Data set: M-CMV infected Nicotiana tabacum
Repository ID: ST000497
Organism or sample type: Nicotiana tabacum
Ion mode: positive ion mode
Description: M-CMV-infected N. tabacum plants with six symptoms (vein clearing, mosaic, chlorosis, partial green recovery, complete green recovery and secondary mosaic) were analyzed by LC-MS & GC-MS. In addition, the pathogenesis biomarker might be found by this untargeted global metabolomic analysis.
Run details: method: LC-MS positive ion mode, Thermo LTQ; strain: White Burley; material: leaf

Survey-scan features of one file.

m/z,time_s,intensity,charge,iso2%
92.3,297,3.5e4,-,-
416.2,297,3.4e4,-,-
741.7,297,3.2e4,-,-
721.4,297,2.9e4,-,-
724.2,297,2.7e4,-,-
642.7,297,2.5e4,-,-
607.5,297,2.4e4,-,-
460.5,297,2.3e4,-,-
699.2,297,2.3e4,-,-
308.1,297,2.2e4,-,-
738.3,297,2.2e4,-,-
717.4,297,2.2e4,1,-
417.2,297,2.2e4,-,-
725.1,297,2.1e4,-,-
593.5,297,2.0e4,-,-
563.3,297,1.9e4,-,-
611.7,297,1.8e4,-,-
538.2,297,1.4e4,-,-
840.6,297,1.4e4,-,-
720.5,297,1.2e4,-,-
537.1,297,1.2e4,-,-
487.6,297,1.2e4,-,-
452.2,297,1.1e4,-,-
734.4,298,6.4e4,1,-
278.5,298,6.4e4,-,-
359.3,298,3.9e4,-,-
686.4,298,2.9e4,1,-
980.7,298,2.7e4,-,-
385.9,298,2.3e4,-,-
555.6,298,1.6e4,-,-
623.6,298,1.6e4,-,-
647.6,298,1.6e4,-,-
212.2,298,1.6e4,-,-
247.2,298,1.6e4,-,-
233.0,298,1.4e4,-,-
836.8,298,1.1e4,-,-
275.3,298,5.9e4,-,-
351.3,298,4.5e4,-,-
367.5,298,3.0e4,-,-
458.3,298,1.2e4,-,-
455.5,298,1.2e4,-,-
547.4,298,3.7e4,1,-
861.1,298,1.9e4,-,-
525.5,298,1.7e4,-,-
543.5,298,1.4e4,-,-
875.7,299,2.8e4,-,-
443.4,299,2.1e4,-,-
248.2,299,1.9e4,-,-
907.5,299,1.8e4,-,-
438.3,299,1.7e4,-,-
366.4,299,1.5e4,-,-
392.3,299,1.5e4,-,-
853.6,299,1.3e4,-,-
835.7,299,1.3e4,-,-
298.2,299,1.3e4,-,-
420.5,299,1.2e4,-,-
300.2,299,3.4e4,-,-
881.2,299,2.2e4,-,-
230.2,299,2.2e4,-,-
599.4,299,1.8e4,-,-
969.6,299,1.3e4,-,-
419.3,299,1.3e4,-,-
310.4,299,1.3e4,-,-
235.1,300,5.2e4,-,-
344.2,300,4.0e4,-,-
342.2,300,3.5e4,-,-
947.3,300,2.3e4,-,-
788.4,300,1.3e4,-,-
592.7,300,1.2e4,-,-
183.1,300,6.2e4,-,-
184.1,300,2.5e4,-,-
242.3,300,2.2e4,-,-
999.4,300,1.9e4,-,-
906.4,300,1.7e4,-,-
456.2,301,2.5e4,-,-
812.6,301,2.3e4,-,-
269.4,301,1.4e4,-,-
436.4,301,1.2e4,-,-
464.5,301,1.2e4,-,-
340.1,301,6.8e4,-,-
390.6,301,2.2e4,-,-
133.0,301,1.4e4,-,-
266.1,302,5.5e4,-,-
368.2,302,5.0e4,-,-
271.3,302,3.5e4,-,-
430.2,302,1.8e4,-,-
682.8,302,1.7e4,-,-
684.3,302,1.4e4,-,-
598.3,302,1.3e4,-,-
316.5,302,6.1e4,-,-
244.1,302,5.8e4,-,-
232.1,302,2.9e4,-,-
429.0,302,2.6e4,-,-
885.8,302,1.7e4,-,-
536.2,302,1.6e4,-,-
750.3,302,1.2e4,-,-
693.2,302,6.7e4,-,-
699.1,302,6.5e4,-,-
272.4,302,3.5e4,-,-
251.2,302,2.5e4,-,-
